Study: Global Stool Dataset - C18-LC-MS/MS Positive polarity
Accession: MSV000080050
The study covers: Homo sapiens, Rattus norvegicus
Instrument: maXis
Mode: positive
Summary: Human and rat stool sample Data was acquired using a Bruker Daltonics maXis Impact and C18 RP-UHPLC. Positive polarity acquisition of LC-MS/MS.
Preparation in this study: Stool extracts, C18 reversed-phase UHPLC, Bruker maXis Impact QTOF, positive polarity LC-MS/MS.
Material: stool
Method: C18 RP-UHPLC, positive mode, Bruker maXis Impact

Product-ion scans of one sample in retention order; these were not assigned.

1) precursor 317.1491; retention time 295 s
120.0830|27,
134.0607|34,
136.0782|20,
148.0751|100,
149.0803|25,
166.0847|42,
176.0726|20,
194.0829|71,
214.0891|18,
256.0954|25

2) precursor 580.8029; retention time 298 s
120.0793|14,
129.1018|24,
187.1074|31,
197.1281|15,
215.1375|100,
216.1414|18,
217.1314|26,
226.1146|14,
245.1272|45,
358.2158|21

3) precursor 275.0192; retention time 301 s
144.0784|8,
145.1002|7,
156.0785|13,
202.0768|33,
203.0849|43,
210.1246|15,
238.0535|100,
239.0570|32,
240.0514|58,
241.0549|12

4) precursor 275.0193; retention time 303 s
146.0596|16,
156.0782|11,
160.9708|10,
202.0761|37,
203.0853|25,
210.1284|11,
238.0541|100,
239.0570|28,
240.0510|38,
241.0514|12

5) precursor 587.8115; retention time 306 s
129.1016|12,
201.1224|25,
215.1386|100,
216.1424|10,
217.1330|11,
226.1181|7,
229.1189|7,
244.1284|8,
245.1278|25,
358.2111|21

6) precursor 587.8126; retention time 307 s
129.1021|8,
169.1322|8,
201.1233|24,
215.1379|100,
216.1422|14,
217.1338|21,
229.1192|8,
244.1279|8,
245.1279|23,
358.2114|20

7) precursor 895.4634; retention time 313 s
187.1065|100,
188.1127|10,
204.0871|9,
244.0962|25,
298.1358|18,
316.1506|13,
357.1775|15,
511.2482|13,
624.3306|14,
833.4456|11

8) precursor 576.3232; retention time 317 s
129.1014|47,
143.1184|78,
157.1323|38,
187.0697|32,
199.1803|41,
201.1232|43,
229.1173|100,
248.1581|33,
300.1544|82,
345.2115|45

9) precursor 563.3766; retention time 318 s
120.0806|13,
157.1322|10,
213.1563|11,
263.1379|10,
301.1510|12,
343.1678|11,
438.1982|16,
439.2100|10,
561.3392|22,
563.3736|100

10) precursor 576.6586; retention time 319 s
143.1160|100,
147.1152|32,
159.0906|48,
171.1126|70,
197.1297|26,
229.1176|85,
248.1633|36,
300.1548|80,
345.2123|36,
544.3481|27

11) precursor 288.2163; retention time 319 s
158.9780|93,
166.0825|100,
172.9194|66,
198.1328|70,
199.1273|74,
202.0730|70,
238.0550|74,
244.1370|78,
271.0512|66,
272.2027|68

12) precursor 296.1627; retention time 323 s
110.0600|57,
124.0754|100,
125.0833|49,
136.0748|62,
164.0699|62,
211.1223|71,
212.1283|26,
225.1393|41,
283.1438|33,
285.1591|90

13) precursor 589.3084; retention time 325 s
343.1698|100,
343.7774|12,
344.1708|91,
345.1717|14,
464.2190|29,
465.2252|25,
466.2332|28,
467.2412|23,
468.2451|5,
589.3056|32

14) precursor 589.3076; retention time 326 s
343.1695|100,
343.7761|7,
344.1702|87,
345.1718|11,
464.2186|24,
465.2252|23,
466.2326|18,
467.2404|15,
468.2441|4,
589.3051|29

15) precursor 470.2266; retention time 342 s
159.1128|5,
180.1007|5,
187.1488|7,
211.1462|7,
285.1567|6,
327.1355|9,
343.1633|16,
345.1424|100,
346.1458|17,
359.0766|5

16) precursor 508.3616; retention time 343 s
118.0846|40,
145.1001|20,
147.1188|26,
159.1155|31,
166.0834|19,
199.1497|20,
319.2388|22,
337.2478|25,
355.2579|37,
508.3625|100

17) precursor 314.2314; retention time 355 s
135.1156|10,
144.1017|11,
155.1418|16,
157.0480|23,
210.1325|10,
212.1988|100,
213.2035|22,
255.1581|17,
256.1342|14,
314.2302|21

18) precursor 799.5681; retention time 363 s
325.2518|8,
353.2453|12,
355.2615|100,
356.2638|27,
371.2561|18,
372.2589|7,
373.2718|59,
374.2751|17,
389.2668|20,
407.2772|20

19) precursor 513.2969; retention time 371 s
119.0830|11,
120.0633|12,
130.0868|13,
144.1009|15,
183.0633|11,
203.1754|13,
333.2043|11,
337.2529|19,
462.2661|13,
513.2966|100

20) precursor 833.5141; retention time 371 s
353.2472|13,
369.2401|7,
371.2552|27,
372.2580|7,
389.2671|14,
427.2446|100,
428.2468|27,
429.2584|52,
430.2618|13,
447.2689|7

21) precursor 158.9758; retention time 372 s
89.0358|13,
96.9845|13,
98.9978|16,
122.9978|96,
124.0044|47,
124.9954|18,
126.0027|23,
132.9592|23,
134.9575|11,
158.9759|100

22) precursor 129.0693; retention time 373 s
46.9338|8,
56.0849|10,
74.9038|12,
78.9216|7,
102.0451|40,
103.0563|22,
108.9621|10,
126.0480|26,
127.0539|84,
129.0653|100

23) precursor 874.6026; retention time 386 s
319.2402|6,
337.2510|27,
338.2546|7,
412.2833|100,
413.2877|22,
430.2942|66,
431.2982|17,
448.3042|22,
466.3146|26,
467.3192|7

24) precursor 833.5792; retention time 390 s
353.2473|77,
354.2501|19,
355.2636|13,
371.2586|100,
372.2622|22,
373.2722|14,
389.2690|41,
407.2798|19,
427.2450|17,
429.2626|10

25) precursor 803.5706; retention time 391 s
323.2397|7,
341.2492|100,
342.2523|23,
355.2647|44,
356.2669|13,
359.2598|39,
360.2637|8,
373.2746|22,
374.2775|9,
377.2686|6

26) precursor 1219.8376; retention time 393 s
271.1720|16,
335.2405|40,
353.2536|92,
354.2550|62,
371.2635|84,
372.2654|31,
389.2756|100,
390.2766|73,
813.5607|39,
814.5649|31

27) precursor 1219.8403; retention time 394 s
335.2405|47,
353.2537|93,
354.2549|65,
371.2635|86,
372.2653|37,
389.2758|100,
390.2766|76,
407.2827|22,
813.5603|42,
814.5645|32

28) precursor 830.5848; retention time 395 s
353.2504|87,
354.2529|24,
371.2614|49,
389.2723|89,
390.2748|19,
407.2831|100,
408.2852|28,
429.2646|49,
629.3953|33,
629.8958|21

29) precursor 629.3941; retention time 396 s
353.2506|100,
371.2609|34,
399.2395|59,
408.2447|85,
408.7480|45,
417.2507|68,
417.7515|44,
426.2562|44,
435.2616|39,
445.2289|74

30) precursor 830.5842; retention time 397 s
353.2502|89,
354.2526|21,
371.2610|48,
389.2719|87,
390.2748|21,
407.2823|100,
408.2852|26,
429.2645|52,
629.3934|29,
629.8958|24
